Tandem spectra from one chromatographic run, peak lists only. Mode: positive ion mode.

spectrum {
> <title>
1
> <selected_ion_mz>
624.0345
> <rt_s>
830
622.0286:100
540.0070:12
477.9878:5
558.0177:5
393.9649:5
475.9969:4
331.9572:3
455.9885:3
413.9718:3
351.9627:2
415.9742:2
}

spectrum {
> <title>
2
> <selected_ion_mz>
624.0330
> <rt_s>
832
622.0288:100
540.0062:12
558.0157:6
477.9857:4
475.9936:4
624.0302:4
455.9885:3
393.9703:3
622.1288:3
331.9573:3
415.9751:2
}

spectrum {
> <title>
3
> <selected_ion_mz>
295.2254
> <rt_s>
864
115.9635:100
117.9585:38
119.9554:26
231.9648:17
221.9071:14
96.9447:14
116.9704:14
119.0932:14
187.9683:13
213.9335:13
123.1136:13
275.1989:13
199.1508:12
135.1244:12
247.9633:12
132.9588:12
116.9489:12
131.0883:12
230.9850:12
168.0872:11
180.9602:11
259.2175:11
193.1682:11
141.0005:11
135.9816:11
174.9386:11
271.9178:11
232.2131:10
250.9603:10
185.9718:10
201.0628:10
253.9068:10
237.8691:10
154.9781:10
206.1255:10
207.8872:10
}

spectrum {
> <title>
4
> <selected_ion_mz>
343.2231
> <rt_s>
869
343.2270:100
311.8627:13
232.1195:12
95.0867:12
185.1314:12
243.1778:12
205.0569:11
135.0367:11
179.0881:11
169.0112:11
191.1376:11
159.0807:10
170.0675:10
175.1465:10
197.1364:10
162.9029:10
179.9964:10
145.0992:10
177.0219:10
299.1886:10
124.0883:10
176.9902:9
251.1747:9
341.2162:9
155.0773:9
156.9842:9
250.1802:9
305.1420:9
177.0959:9
118.9393:9
192.9336:9
225.1496:9
325.2172:9
283.1601:9
199.0865:8
253.8881:8
}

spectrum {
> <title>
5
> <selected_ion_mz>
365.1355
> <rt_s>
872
365.1329:100
325.2083:18
145.0202:14
323.2016:14
303.2338:14
349.3231:14
256.0973:13
330.8352:13
175.1491:13
280.2010:13
215.1083:12
214.9888:12
140.9875:11
189.1286:11
217.0309:11
159.0130:11
187.0105:11
203.1854:11
225.1646:11
237.8877:11
169.0965:11
210.0108:11
279.2469:11
155.0328:10
199.0192:10
245.1999:10
247.0897:10
283.1334:10
121.1017:10
147.1150:10
157.0266:10
158.9554:10
185.0158:10
158.9955:10
349.1448:10
173.0087:10
}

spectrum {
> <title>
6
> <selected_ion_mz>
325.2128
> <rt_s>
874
325.2152:100
261.8852:16
109.0977:14
215.8840:13
149.0204:13
243.8794:13
279.0707:11
253.0769:10
186.9886:10
207.8701:10
105.0720:10
98.9790:9
123.0810:9
149.1301:9
220.1961:9
70.0642:9
159.0806:9
239.8784:9
230.9095:9
274.0626:9
119.9538:9
241.1454:9
203.1824:9
323.1538:9
217.8046:9
260.1690:8
143.0805:8
186.1117:8
238.8819:8
170.1164:8
149.1010:8
184.9880:8
220.9016:8
174.9886:8
203.0266:8
213.1535:8
}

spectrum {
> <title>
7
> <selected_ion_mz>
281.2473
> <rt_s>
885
149.0234:100
105.0699:20
150.0248:15
149.1328:15
277.0950:15
167.1466:13
123.0805:13
203.8800:13
121.0998:12
168.0950:12
121.0269:12
126.9677:12
175.1451:12
183.1253:12
185.0988:11
203.0804:11
93.0354:11
212.8721:11
135.1191:11
240.2680:11
169.1041:11
249.1090:11
261.2120:11
241.1700:10
91.0559:10
266.1115:10
164.9936:10
196.1384:10
265.1914:10
135.9088:9
166.0754:9
194.1031:9
213.8970:9
231.9061:9
266.1796:9
200.1254:9
}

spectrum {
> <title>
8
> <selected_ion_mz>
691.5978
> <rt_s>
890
691.5994:100
321.2405:86
322.2424:10
323.2450:7
351.2478:7
271.8820:5
361.2295:5
642.3281:4
406.2665:4
681.3675:4
525.3140:4
281.1300:4
283.2537:4
193.0799:3
339.1701:3
229.0377:3
290.2685:3
125.9151:3
171.1135:3
240.8831:3
254.9216:3
363.2422:3
204.0305:3
309.1900:3
689.4047:3
317.2070:3
594.3133:3
325.2190:3
383.4232:3
182.0422:3
242.0940:3
548.3310:3
552.2479:3
191.0139:3
363.1778:3
439.2134:3
}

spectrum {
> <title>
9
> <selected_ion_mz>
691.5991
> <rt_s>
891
691.5967:100
321.2383:55
322.2443:8
283.2500:6
327.2280:5
215.2363:5
320.2585:4
341.3697:4
265.7074:4
612.7465:4
149.0596:4
351.2504:4
342.6784:4
297.1733:4
149.1276:4
211.0892:4
320.1803:4
405.3051:4
186.1359:4
323.2589:4
204.8801:3
305.2458:3
213.0460:3
360.1532:3
566.6810:3
215.0468:3
387.1880:3
606.0191:3
159.0805:3
633.6866:3
164.9274:3
272.7969:3
289.7841:3
412.1730:3
434.2488:3
260.1239:3
}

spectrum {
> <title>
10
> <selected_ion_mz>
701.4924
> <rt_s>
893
373.2306:100
327.2260:56
374.2309:22
328.2259:19
371.2450:11
351.2493:11
372.1738:10
378.3406:9
308.0582:9
346.1644:8
481.6973:7
363.1508:7
214.1295:7
162.0475:7
119.0844:7
217.1067:7
382.1238:7
431.3334:6
403.3825:6
239.1152:6
295.2950:6
335.2821:6
655.2684:6
192.0535:6
257.0043:6
341.2117:6
342.3767:6
212.9705:6
331.7356:6
400.3898:6
438.0804:6
238.1419:5
325.2616:5
338.1929:5
423.1654:5
285.1534:5
}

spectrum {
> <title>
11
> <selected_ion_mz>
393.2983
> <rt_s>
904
149.0225:100
150.0276:11
174.9877:10
185.0122:10
138.9990:9
155.0320:9
158.9913:9
186.0113:9
184.9839:8
189.0092:8
170.9924:8
187.0246:7
176.9968:7
391.2754:7
326.7907:7
126.9670:6
146.9992:6
323.3324:6
127.0013:6
270.7751:6
83.9252:5
109.0955:5
281.1032:5
159.0831:5
393.2996:5
169.0522:5
256.0748:5
215.0556:5
145.0177:5
181.0532:5
153.0196:5
177.0164:5
116.9661:5
151.0173:5
185.9896:5
201.0037:5
}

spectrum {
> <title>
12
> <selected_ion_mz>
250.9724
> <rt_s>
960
115.9587:100
133.9695:37
113.9629:16
203.9379:14
134.9721:12
97.9903:12
188.9691:11
115.8788:9
116.9575:8
133.0621:7
212.8809:7
93.9677:7
211.9973:7
190.9328:7
152.9414:7
168.9150:7
131.9775:6
194.1475:6
178.9190:6
204.8975:6
118.9632:6
162.8763:6
209.9442:6
114.9670:6
99.9866:6
165.1214:6
116.9339:6
142.9807:6
184.9205:6
151.9789:5
190.9096:5
192.9860:5
132.9706:5
196.9327:5
225.8720:5
193.9703:5
}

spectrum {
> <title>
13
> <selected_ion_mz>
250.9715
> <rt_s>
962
115.9596:100
133.9688:22
113.9624:13
97.9907:10
206.9711:10
116.9604:8
167.9163:8
150.9367:7
133.9894:6
146.0824:6
188.9705:6
193.9702:6
191.0468:6
139.8886:6
202.8991:6
111.9686:5
223.8449:5
187.0647:5
203.9365:5
132.9245:5
175.0043:5
114.9636:5
125.9574:5
134.9692:5
137.0095:5
131.9751:5
174.9100:5
156.9990:5
97.9688:5
169.9194:5
185.8893:5
199.8752:5
129.8781:5
151.8661:5
171.9178:5
188.8770:5
}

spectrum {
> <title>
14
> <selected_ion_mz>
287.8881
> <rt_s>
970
208.8808:100
190.8710:88
172.8623:57
197.8899:50
200.8716:32
180.8891:28
201.8699:28
152.9470:27
226.8938:27
254.8848:26
171.8637:24
114.9595:24
162.8786:24
225.8947:24
236.8817:23
202.8979:23
137.9230:22
232.8603:22
202.8721:22
174.8990:22
230.8924:21
113.9629:21
144.8700:21
143.8756:19
228.8073:19
275.8488:18
138.9778:17
208.9201:17
157.9718:17
267.8815:17
119.0823:17
149.0078:17
141.9591:16
159.9743:16
207.9616:16
266.9149:16
}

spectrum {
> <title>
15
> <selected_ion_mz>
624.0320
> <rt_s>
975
622.0287:100
540.0059:19
558.0140:9
477.9874:9
413.9747:5
475.9991:5
393.9672:5
415.9689:4
455.9869:4
622.1171:4
624.0281:4
541.0052:3
457.9810:3
289.9440:2
333.9487:2
331.9507:2
311.9450:2
}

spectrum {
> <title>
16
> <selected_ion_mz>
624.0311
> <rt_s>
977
622.0297:100
540.0044:13
393.9701:5
558.0151:5
477.9888:5
475.9900:4
624.0349:3
455.9858:3
415.9703:3
622.1437:2
}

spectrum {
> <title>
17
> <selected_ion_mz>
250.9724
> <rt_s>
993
115.9588:100
133.9691:52
185.9313:24
99.9855:21
97.9920:20
167.9167:18
208.9414:17
113.9623:14
188.9205:13
228.9459:13
107.0802:13
131.9818:12
114.9680:12
186.9341:12
226.9544:12
203.9405:11
206.9660:11
134.9649:11
188.9673:11
98.0064:11
136.9233:11
206.9195:11
83.9652:10
241.8432:10
124.0947:10
144.9987:10
209.9557:10
142.9760:10
118.9218:10
146.8810:9
212.8748:9
134.0290:9
135.9458:9
225.9613:9
150.9341:9
152.9482:9
}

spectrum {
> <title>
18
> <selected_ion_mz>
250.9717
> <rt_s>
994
115.9587:100
97.9917:21
117.9561:17
113.9645:16
133.9688:15
185.9280:13
116.9596:11
71.0058:8
98.0055:8
225.0331:8
206.9731:8
204.9144:7
118.0002:7
226.8557:7
164.9070:7
207.0855:7
92.9664:7
158.9978:7
165.9100:7
227.0923:7
159.9743:7
131.9659:6
151.9788:6
169.0524:6
114.9732:6
234.9198:6
167.9178:6
203.9225:6
188.9753:6
197.8905:6
150.9122:6
159.9490:6
136.0108:6
169.9323:6
181.0565:6
208.9173:6
}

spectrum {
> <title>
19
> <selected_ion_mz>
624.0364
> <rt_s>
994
622.0300:100
540.0054:14
477.9895:6
558.0159:5
475.9891:5
393.9698:4
331.9542:3
415.9726:3
624.0331:3
455.9859:3
413.9765:3
622.1624:2
351.9604:2
}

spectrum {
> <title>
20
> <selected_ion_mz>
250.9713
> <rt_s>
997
115.9587:100
133.9704:27
203.9373:16
226.9518:13
168.9246:12
132.9716:12
167.9137:12
209.9372:11
225.8766:11
116.9614:10
211.0603:9
130.9744:9
117.9639:9
188.9661:8
185.9368:8
149.9126:8
217.0686:8
139.9144:8
180.9306:8
248.0151:8
208.9368:7
136.0594:7
194.9374:7
108.9644:7
181.9106:7
198.8865:7
234.9410:7
187.9246:7
134.9685:7
148.0880:7
135.9435:6
245.9720:6
113.9650:6
118.9630:6
210.9412:6
180.8959:6
}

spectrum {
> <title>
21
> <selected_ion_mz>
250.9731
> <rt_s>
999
115.9601:100
185.9280:21
133.9697:19
149.9054:18
99.9836:17
97.9926:15
116.9575:13
190.9341:13
192.9417:12
195.1513:12
195.0153:12
226.9545:11
237.8200:11
150.9318:10
126.9901:10
201.9206:10
168.9697:10
177.9103:10
168.9465:10
203.9395:10
136.9304:9
171.0145:9
104.9396:9
126.9632:9
170.9470:9
178.9257:9
189.8836:9
168.9206:9
149.1349:9
167.0605:9
167.9170:9
156.9816:9
131.9751:8
160.9311:8
163.0309:8
206.8996:8
}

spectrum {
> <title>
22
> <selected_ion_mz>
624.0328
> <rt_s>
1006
622.0287:100
540.0061:14
477.9901:7
558.0151:5
455.9880:4
393.9711:4
415.9713:3
413.9783:3
624.0351:3
475.9931:3
541.0087:3
269.9386:2
289.9467:2
}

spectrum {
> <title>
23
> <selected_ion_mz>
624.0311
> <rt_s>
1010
622.0299:100
540.0063:13
477.9907:7
558.0162:6
475.9932:4
455.9844:4
413.9721:3
415.9715:3
331.9532:3
624.0368:3
393.9690:3
289.9447:3
351.9621:2
}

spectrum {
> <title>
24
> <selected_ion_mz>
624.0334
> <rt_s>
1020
622.0286:100
540.0054:13
477.9903:5
558.0168:4
475.9911:3
393.9699:3
413.9757:3
415.9694:3
455.9877:3
624.0298:2
351.9588:2
331.9518:2
}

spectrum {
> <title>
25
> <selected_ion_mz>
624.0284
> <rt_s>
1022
622.0292:100
540.0063:13
558.0163:5
477.9901:5
455.9838:3
413.9684:3
393.9745:3
475.9907:3
624.0274:2
}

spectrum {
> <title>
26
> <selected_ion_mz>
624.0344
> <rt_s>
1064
622.0272:100
540.0051:15
558.0162:6
624.0328:5
477.9870:5
455.9883:4
393.9685:4
415.9735:4
475.9920:4
413.9745:3
331.9529:2
}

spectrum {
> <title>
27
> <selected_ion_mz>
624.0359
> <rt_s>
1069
622.0297:100
540.0053:14
558.0156:7
477.9879:6
393.9697:5
476.0016:5
455.9865:5
541.0060:3
413.9767:3
624.0356:3
247.9334:2
351.9562:2
457.9777:2
}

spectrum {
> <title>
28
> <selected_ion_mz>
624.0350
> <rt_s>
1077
622.0287:100
540.0033:16
477.9886:6
558.0160:6
413.9778:5
393.9673:5
475.9999:4
455.9855:4
624.0303:3
415.9691:3
351.9592:3
457.9794:3
541.0085:3
331.9522:2
395.9732:2
}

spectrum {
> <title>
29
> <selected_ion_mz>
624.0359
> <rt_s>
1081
622.0297:100
540.0015:22
477.9872:11
558.0164:6
624.0360:4
289.9429:4
393.9632:3
475.9913:3
413.9759:3
415.9632:3
353.9535:3
391.9701:3
541.0034:2
329.9580:2
351.9572:2
247.9350:2
455.9839:2
457.9778:2
}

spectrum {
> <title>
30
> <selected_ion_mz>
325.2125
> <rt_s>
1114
325.2137:100
149.0244:75
215.8899:36
107.0843:35
193.8731:30
220.8652:26
167.0809:25
144.9864:24
251.9106:24
157.9717:24
119.9427:23
305.9788:22
116.9724:22
206.9633:21
99.0798:21
203.0235:21
305.2039:21
167.0321:20
191.1757:20
196.0880:20
126.9698:20
184.9904:20
202.8536:20
210.8815:20
252.9130:20
261.8932:20
203.8712:19
265.1619:19
296.9881:19
235.8955:19
249.9125:19
173.1473:19
189.9738:19
230.0069:19
60.0402:18
124.0770:18
}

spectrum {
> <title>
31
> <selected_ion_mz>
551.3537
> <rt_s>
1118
551.3542:100
301.1385:13
195.1484:9
287.2552:8
345.6876:8
269.2203:8
212.9154:8
235.0711:8
280.9731:7
343.1900:7
209.1932:7
410.4194:7
447.1594:7
466.2514:7
249.1214:7
284.8145:7
312.0378:7
449.2509:7
351.2410:7
396.1216:7
483.1425:7
442.1003:7
139.0739:6
208.0304:6
300.1961:6
302.1489:6
321.2484:6
403.0672:6
517.0634:6
203.0661:6
244.1269:6
158.9577:6
465.2234:6
294.0939:6
427.1042:6
463.0993:6
}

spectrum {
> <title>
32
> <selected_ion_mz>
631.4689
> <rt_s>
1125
327.2297:100
328.2320:26
329.2397:11
345.2329:5
272.0159:4
357.2111:4
363.2907:4
113.9968:4
197.1611:3
288.9959:3
323.1497:3
395.2988:3
329.2852:3
576.4509:3
133.0687:3
325.9776:3
341.2094:3
343.1493:3
143.0018:3
351.2675:3
421.3761:3
315.2093:3
319.2243:3
361.1910:3
375.1691:3
219.0557:3
235.9291:3
441.1685:3
474.1446:3
171.0013:3
175.0041:3
415.1198:3
263.1137:3
200.2095:3
305.0892:3
345.1110:3
}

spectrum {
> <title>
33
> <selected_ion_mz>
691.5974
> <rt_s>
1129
691.5956:100
321.2365:69
322.2408:14
323.2410:7
351.2568:5
365.2141:4
348.2568:4
361.2043:4
361.2325:4
153.0858:4
255.2893:4
254.9623:4
357.2277:4
497.9650:4
322.3508:4
603.6719:4
646.4087:4
233.2195:3
359.2066:3
379.3426:3
392.2195:3
551.6536:3
670.0040:3
539.9650:3
575.5110:3
640.0919:3
327.2249:3
363.1853:3
302.8227:3
315.1880:3
415.3141:3
674.3019:3
286.2047:3
368.3242:3
387.3558:3
388.2992:3
}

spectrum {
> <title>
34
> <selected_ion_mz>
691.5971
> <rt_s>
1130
691.5963:100
321.2383:62
322.2420:18
180.0786:5
323.2440:5
304.2669:5
361.2931:4
122.9767:4
173.0322:4
343.2318:4
135.1150:4
211.0948:4
290.7049:4
591.5822:4
365.2065:4
383.1345:4
291.0846:4
431.1515:4
491.0695:4
689.5881:4
361.2537:4
184.8845:4
467.1071:4
215.0350:3
389.2689:3
427.2517:3
363.3362:3
366.1682:3
374.2649:3
473.2707:3
494.2240:3
253.1153:3
360.2095:3
111.0931:3
185.8864:3
206.9451:3
}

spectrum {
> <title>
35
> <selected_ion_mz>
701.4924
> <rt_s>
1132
327.2269:100
373.2335:98
374.2388:27
328.2298:22
329.2377:17
371.1582:16
371.2561:15
373.2952:14
351.2508:11
371.2276:9
375.1348:9
377.2630:7
467.3137:7
265.2463:7
395.0976:6
348.0347:6
352.2550:6
125.1066:6
188.1700:6
375.1743:6
66.0745:6
190.0233:6
207.0139:6
301.1270:6
274.2302:6
420.0188:6
155.9670:6
284.1339:6
375.2462:6
643.3509:6
369.2216:5
375.3851:5
233.0721:5
340.2138:5
205.2160:5
402.1977:5
}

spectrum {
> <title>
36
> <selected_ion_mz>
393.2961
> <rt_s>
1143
149.0229:100
181.0509:20
331.1797:18
158.9943:17
98.9600:17
199.0043:16
189.0048:16
167.0341:15
150.0268:14
173.0085:13
130.9985:12
184.9840:12
174.9893:12
126.9671:11
143.0056:11
145.0162:11
187.0241:11
391.2183:11
170.0258:9
165.0256:9
170.9963:9
149.0467:9
199.0753:9
123.1181:8
203.0249:8
293.2700:8
191.0115:8
74.8899:8
121.0274:8
184.8881:8
309.1587:8
148.9919:8
156.9794:8
267.1017:8
328.1868:8
141.0161:8
}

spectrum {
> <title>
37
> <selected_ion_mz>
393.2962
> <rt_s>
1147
149.0236:100
173.0094:44
170.9965:34
199.0004:30
187.0245:29
177.0047:29
195.0653:26
158.9960:25
116.9746:24
189.0039:24
174.9875:21
142.9971:19
185.0107:18
131.0025:17
184.9856:17
213.0370:16
328.1805:16
98.9771:16
126.9782:15
331.1797:15
181.0474:14
349.1880:14
150.0266:14
186.9995:14
191.0221:13
203.0197:13
152.9779:12
113.9991:12
132.9612:11
132.0048:11
163.0001:11
151.0185:10
155.0066:10
168.0152:10
202.8737:10
197.0684:10
}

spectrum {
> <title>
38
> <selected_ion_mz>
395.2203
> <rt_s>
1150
173.0104:100
174.9897:84
189.0054:75
184.9847:67
331.1747:56
170.9948:53
185.0099:50
158.9954:48
313.1642:42
187.0226:39
176.9888:39
199.0228:36
126.9689:36
181.0504:35
160.9895:35
142.9996:28
167.0373:27
131.0000:26
349.1851:26
186.9999:26
156.9795:25
116.9758:24
98.9595:24
167.0127:23
198.9997:22
186.9779:21
213.0409:20
157.0136:20
139.9985:19
205.0170:19
141.0200:18
148.9859:18
183.0448:18
140.9957:18
333.1727:17
154.9924:16
}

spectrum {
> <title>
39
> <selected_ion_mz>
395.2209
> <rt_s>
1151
189.0067:100
174.9898:90
170.9937:83
158.9938:76
185.0103:66
173.0099:65
184.9861:53
331.1742:51
199.0008:44
191.0013:43
187.0062:39
313.1646:39
167.0376:39
145.0136:37
199.0239:34
183.0482:34
209.0843:33
181.0509:32
160.9885:31
176.9870:30
156.9806:29
195.0680:26
217.0400:26
169.0091:26
116.9714:26
203.0186:25
315.1579:25
98.9610:23
131.0021:23
187.0262:23
213.0408:23
132.9943:23
173.0362:23
115.9618:22
167.0159:22
169.0282:20
}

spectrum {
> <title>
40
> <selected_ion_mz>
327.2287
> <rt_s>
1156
327.2312:100
215.8908:67
243.8843:55
233.8998:39
230.8803:37
210.8808:37
192.8727:35
238.8830:33
235.8929:31
251.9055:30
228.8966:28
220.8673:28
240.8693:22
165.1135:21
116.9701:20
241.8803:19
95.0865:18
135.9621:18
244.8852:17
118.9705:17
234.9004:17
226.8885:16
285.2843:15
223.2058:15
253.9073:15
111.0241:15
202.8679:15
115.9650:14
215.9221:14
219.8833:14
194.8930:14
224.8607:14
273.2140:14
129.0728:13
196.8659:13
203.8894:13
}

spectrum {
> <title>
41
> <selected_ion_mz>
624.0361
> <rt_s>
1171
622.0306:100
540.0026:18
558.0156:8
475.9966:6
541.0101:5
477.9900:4
624.0308:4
457.9866:4
455.9858:4
125.9875:3
393.9711:3
413.9690:3
331.9529:3
351.9585:3
538.0194:3
371.9650:3
245.9362:3
269.9315:3
560.0141:3
311.9450:2
415.9683:2
416.9507:2
}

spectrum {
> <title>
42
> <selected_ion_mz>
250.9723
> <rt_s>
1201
115.9591:100
133.9693:23
113.9623:18
167.9126:17
185.9267:16
114.9621:14
203.9383:13
188.9673:12
165.9193:10
99.9863:9
118.0075:9
124.0883:9
147.9190:8
148.0762:8
192.9113:8
226.9517:8
116.9632:8
158.9353:8
219.9043:7
211.9307:7
128.8901:7
162.9194:7
237.1157:7
151.9769:7
175.9128:7
183.8678:7
97.9928:7
217.8575:7
229.0467:6
208.8842:6
97.9711:6
164.9121:6
204.8776:6
152.9612:6
186.9332:6
177.1356:6
}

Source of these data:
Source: Homo sapiens
MS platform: maXis
Study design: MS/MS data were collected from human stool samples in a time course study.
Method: maXis instrument, MS/MS
Material: stool
Title: Human Stool Study from Human Stool
